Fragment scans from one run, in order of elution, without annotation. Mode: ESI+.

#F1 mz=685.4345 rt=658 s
101.0598 11
104.0066 11
163.0040 11
173.1544 11
176.0807 13
202.0600 11
216.9234 15
256.8308 11
302.0018 11
317.8735 11
348.0357 13
616.1830 12
681.4982 18
685.4369 100

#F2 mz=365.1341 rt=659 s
181.0988 98
184.0831 90
184.8823 71
190.1358 100
199.0982 94
238.0994 63
242.1470 73
251.1536 97
253.1296 69
283.1365 71
299.7537 90
305.1224 74
306.1372 82
363.2397 90

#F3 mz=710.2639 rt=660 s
184.0764 13
495.2627 19
643.5377 19
651.2019 15
663.4805 14
667.2407 100
668.2421 31
669.2335 93
670.2314 12
671.2297 16
685.2371 16
686.2609 14
687.2401 12
708.2623 12

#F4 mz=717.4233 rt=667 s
80.9509 15
120.9860 16
124.0156 19
176.1119 16
198.8677 22
208.0284 15
312.9704 15
435.0091 15
497.2752 100
498.2761 34
499.0415 16
499.3036 18
713.5250 15
717.4240 30

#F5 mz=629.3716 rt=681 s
80.9492 6
124.0711 8
132.9876 9
158.0198 6
216.9240 7
225.0025 7
282.2791 7
441.2135 7
473.6872 6
497.2768 8
561.2689 8
592.9272 7
604.5770 11
629.3715 100

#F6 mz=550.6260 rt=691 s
130.1692 12
140.0714 12
147.0110 15
161.0276 15
162.9961 16
197.0137 12
208.8927 12
209.0966 12
216.9240 13
230.9787 13
253.9174 11
297.0644 12
485.3444 13
550.6216 100

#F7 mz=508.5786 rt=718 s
90.9770 17
148.0083 13
151.0077 11
162.9991 10
176.0681 10
230.9938 11
242.2459 12
242.8899 13
254.2757 12
256.2990 11
258.2855 12
371.1631 11
393.2074 11
508.5803 100

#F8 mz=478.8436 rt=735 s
81.8805 74
90.9791 52
116.1040 55
140.9060 52
212.9989 52
218.9203 69
228.2352 100
229.2424 74
235.0241 83
256.2665 65
341.4078 61
354.3733 57
429.9801 51
476.4229 61

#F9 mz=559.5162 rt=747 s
82.9469 13
90.9764 15
104.0148 14
134.0146 16
158.9673 16
168.0346 13
176.0688 15
196.9165 15
217.0826 13
226.9450 16
246.9282 13
461.2800 12
554.7852 12
559.5190 100

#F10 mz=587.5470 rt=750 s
110.0855 6
135.9590 8
158.9630 8
175.0375 7
175.1164 6
176.0752 7
177.9822 7
193.9925 7
206.8880 8
216.9200 9
226.9512 12
257.9978 8
325.1031 6
587.5494 100

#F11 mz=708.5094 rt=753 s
82.9521 25
226.9548 27
348.9370 19
415.3159 20
440.2246 20
449.2292 21
495.2687 70
496.2642 26
551.3298 69
552.3289 72
607.3857 100
608.3942 49
663.4496 70
664.4561 44

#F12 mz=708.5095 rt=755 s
252.9111 6
439.1995 12
495.2648 73
496.2678 21
497.2774 8
551.3275 66
552.3282 34
553.3296 7
607.3875 100
608.3917 24
609.3882 19
663.4536 51
664.4553 26
665.4555 16

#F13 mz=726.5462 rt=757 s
146.9816 5
208.8930 5
216.9207 7
495.2690 4
586.5323 4
607.3873 5
608.3901 7
663.4545 4
685.4336 100
686.4365 50
687.4426 16
688.4315 7
703.4489 7
705.4684 4

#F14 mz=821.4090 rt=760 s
120.9707 10
135.0032 10
154.1311 11
158.1221 10
160.0804 10
161.0804 10
162.0999 17
163.0970 21
184.0729 17
569.7632 12
681.4809 10
685.4291 100
686.4340 74
687.4418 28

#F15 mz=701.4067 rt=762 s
135.0055 9
135.1049 9
142.0806 10
143.0062 10
177.1080 10
184.0719 100
185.0732 15
258.8188 9
337.2746 23
339.2793 10
633.4886 14
685.4347 37
686.4370 28
701.4064 22

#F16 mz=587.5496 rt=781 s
49.9953 12
91.9810 10
118.9962 14
133.0085 11
158.9654 12
195.9748 11
218.9179 12
226.9491 11
265.8611 10
294.9378 11
384.9540 13
505.5569 11
527.2938 13
587.5473 100

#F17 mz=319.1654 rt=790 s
87.0983 12
122.0998 10
146.0993 9
197.0701 8
212.1036 21
213.1134 43
215.1162 10
237.1170 34
239.1069 9
257.1052 10
261.1121 12
277.1423 10
278.1409 44
319.1667 100

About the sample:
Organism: Homo sapiens
Acquired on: maXis
Preparation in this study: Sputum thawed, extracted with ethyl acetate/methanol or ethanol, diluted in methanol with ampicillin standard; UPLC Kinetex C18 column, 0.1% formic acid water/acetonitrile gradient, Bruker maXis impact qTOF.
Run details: material: sputum; method: C18 reversed-phase, positive ESI, maXis qTOF
Data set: Cross Sectional CF Sputum Samples
Accession: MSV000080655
